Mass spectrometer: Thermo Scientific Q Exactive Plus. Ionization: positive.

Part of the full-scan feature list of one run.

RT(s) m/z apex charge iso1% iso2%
522 237.185 2.2e6 1 17 -
522 202.144 1.5e6 1 10 -
524 494.781 7.5e5 2 47 -
525 509.804 4.2e6 2 47 -
525 501.290 2.5e6 2 50 -
525 547.357 1.4e6 2 60 -
525 1048.648 1.3e6 1 46 -
525 307.165 5.8e5 - - -
525 532.333 5.3e5 2 65 -
525 165.091 5.3e5 - - -
525 585.364 5.2e5 2 63 -
526 474.309 5.8e5 2 54 -
527 303.171 8.0e5 1 23 -
527 468.307 5.1e5 1 27 -
528 309.227 3.7e6 1 15 -
528 326.254 1.2e6 1 17 -
528 514.298 6.8e5 2 59 -
528 400.236 1.7e6 2 33 -
528 391.723 4.9e5 2 44 -
529 384.235 1.6e6 - - -
529 812.484 1.5e6 1 40 12
529 398.233 1.5e6 2 36 -
529 525.808 9.8e5 2 34 -
530 262.238 6.2e5 - - -
531 470.265 1.0e6 1 24 -
531 462.197 6.7e5 1 23 -
531 332.149 5.8e5 1 18 -
532 525.307 1.9e6 - - -
532 576.322 1.4e6 1 30 -
532 569.370 9.8e5 2 53 -
532 516.793 7.2e5 2 48 -
532 430.283 5.2e5 - - -
532 531.817 4.0e6 2 50 -
532 408.165 2.6e6 1 22 -
532 523.303 2.2e6 2 50 -
532 475.217 1.3e6 1 30 -
532 1092.673 8.3e5 1 53 26
532 520.275 8.2e5 1 25 -
532 373.128 7.6e5 1 21 -
532 391.139 7.5e5 - - -
532 109.101 4.7e5 - - -
533 496.322 5.3e5 2 47 -
534 202.144 1.5e6 1 10 -
534 324.238 7.3e5 1 19 -
535 536.312 6.1e5 2 61 -
535 455.265 5.3e5 - - -
536 447.213 5.1e5 - - -
536 262.165 1.4e6 1 13 -
536 227.128 1.3e6 1 12 -
536 611.344 1.1e6 1 40 8
536 281.102 8.6e5 - - -
536 209.117 7.7e5 - - -
536 191.107 7.6e5 1 11 -
536 181.122 4.9e5 - - -
537 422.249 2.0e6 2 38 -
537 413.736 7.1e5 2 43 -
538 267.123 2.8e6 1 15 -
538 420.246 1.8e6 2 35 -
538 547.320 1.6e6 2 55 -
538 406.249 1.1e6 - - -
538 373.896 1.0e6 3 39 -
538 856.511 8.6e5 1 38 -
538 285.133 7.3e5 1 14 -
538 538.806 7.0e5 2 52 -
538 249.112 5.8e5 1 18 -
538 470.265 5.7e5 - - -
538 530.293 4.8e5 2 48 -
539 553.830 3.5e6 2 58 -
539 545.316 2.0e6 2 51 -
539 379.571 9.2e5 3 50 -
539 591.384 6.1e5 2 51 -
540 418.213 9.2e5 1 31 -
540 518.335 4.9e5 2 50 -
541 558.325 5.3e5 2 66 -
542 319.165 3.3e6 1 18 -
543 506.223 9.1e5 1 24 -
544 620.349 1.1e6 1 30 -
544 405.598 4.0e6 3 64 -
544 575.843 3.3e6 2 61 -
544 394.247 2.6e6 3 60 -
544 399.923 2.4e6 3 55 -
544 388.572 1.7e6 3 67 -
544 569.333 1.7e6 2 60 -
544 519.243 1.1e6 1 27 -
544 560.820 6.4e5 2 57 -
544 613.397 5.1e5 2 47 -
544 1180.727 4.7e5 1 50 -
545 444.262 2.2e6 2 43 -
545 442.259 1.9e6 2 45 -
545 567.330 1.7e6 2 55 -
545 900.537 9.4e5 1 37 -
545 435.749 8.6e5 2 44 -
545 428.262 7.6e5 - - -
547 580.337 4.9e5 2 52 -
550 408.922 4.0e6 3 60 -
550 414.598 3.8e6 3 62 -
550 604.366 3.7e6 2 60 -
550 403.247 2.7e6 3 62 -
550 591.346 1.6e6 2 57 -
550 641.354 6.9e5 - - -
551 597.856 2.6e6 2 64 -
551 305.186 2.5e6 1 19 -
551 589.343 1.6e6 2 56 -
551 180.102 1.6e6 1 11 -
551 410.258 9.7e5 3 61 -
551 418.213 9.2e5 1 27 -
551 582.833 5.6e5 2 64 -
552 468.307 3.6e6 1 25 4
552 255.065 4.7e5 - - -
552 944.563 5.9e5 1 42 -
553 466.275 2.2e6 2 43 -
553 464.272 1.9e6 2 49 -
553 457.762 8.5e5 2 38 -
554 613.359 1.3e6 2 62 -
554 664.375 9.2e5 1 38 -
554 550.249 9.1e5 1 27 -
555 563.270 9.1e5 1 28 -
556 634.893 4.0e6 2 61 -
556 417.922 4.0e6 3 59 -
556 626.380 2.4e6 2 60 -
556 184.115 1.6e6 - - -
556 424.933 2.4e6 3 66 -
556 619.869 1.9e6 2 67 -
556 611.357 1.2e6 2 60 -
556 413.582 9.9e5 3 46 -
556 635.308 7.5e5 1 40 -
556 419.258 7.3e5 3 66 -
556 407.907 5.0e5 3 69 -
560 486.285 1.9e6 2 46 -
560 656.906 3.2e6 2 62 -
560 488.288 2.4e6 2 45 -
560 648.393 2.2e6 2 51 -
560 479.775 9.6e5 2 46 -
560 988.589 5.4e5 1 53 -
561 650.396 3.8e6 2 59 -
561 420.228 3.1e6 1 23 -
561 641.882 1.5e6 2 62 -
561 633.369 8.8e5 2 65 -
562 439.609 3.9e6 3 62 -
562 428.258 1.6e6 3 52 -
562 433.933 1.5e6 3 61 -
562 635.372 1.2e6 2 65 -
562 279.180 1.0e6 1 12 -
562 422.582 9.1e5 3 65 -
563 296.207 6.3e5 1 16 -
564 594.276 7.9e5 - - -
564 607.295 7.8e5 1 34 -
564 436.930 4.8e5 - - -
564 625.359 1.1e6 1 38 -
564 708.401 7.3e5 1 38 -
565 473.645 6.5e5 - - -
566 678.919 2.3e6 2 68 -
566 670.406 1.3e6 2 68 -
566 657.385 1.1e6 2 63 -
567 672.408 2.9e6 2 63 -
567 508.298 2.3e6 2 48 -
567 442.933 1.9e6 3 57 -
567 448.609 1.8e6 3 76 -
567 663.895 1.4e6 2 54 -
567 437.257 1.1e6 3 82 -
567 655.382 6.8e5 2 77 -
567 408.166 5.3e5 - - -
567 236.128 5.0e5 - - -
568 510.301 2.3e6 2 50 -
568 501.788 1.0e6 2 45 -
568 136.022 1.3e6 1 8 -
568 444.268 9.0e5 3 55 -
568 451.605 7.9e5 - - -
570 591.318 1.3e6 1 41 -
571 700.931 2.2e6 2 87 -
571 692.418 1.2e6 2 67 -
571 458.944 1.1e6 3 68 -
571 617.330 8.2e5 1 37 -
571 488.320 6.8e5 - - -
572 463.284 2.9e6 3 56 -
572 457.608 2.6e6 3 55 -
572 694.422 2.6e6 2 71 -
572 451.933 1.9e6 3 61 -
572 685.909 1.1e6 2 65 -
572 679.398 1.0e6 2 75 -
572 530.311 2.2e6 2 52 -
572 651.322 9.7e5 1 37 -
572 677.395 6.5e5 2 76 -
573 638.302 9.9e5 1 33 -
573 466.279 8.8e5 - - -
573 385.231 7.1e5 2 29 -
573 752.427 6.2e5 1 37 -
573 256.097 5.9e5 - - -
573 460.605 5.3e5 3 74 -
574 532.314 2.0e6 2 47 -
574 523.801 9.0e5 2 51 -
574 515.287 5.3e5 2 48 -
575 731.458 2.5e6 2 72 -
575 722.945 8.0e5 2 69 -
575 503.329 4.8e5 - - -
575 714.431 4.7e5 2 73 -
576 477.959 2.2e6 3 65 -
576 472.283 2.1e6 3 71 -
576 716.434 1.1e6 2 78 -
576 701.410 5.3e5 2 65 -
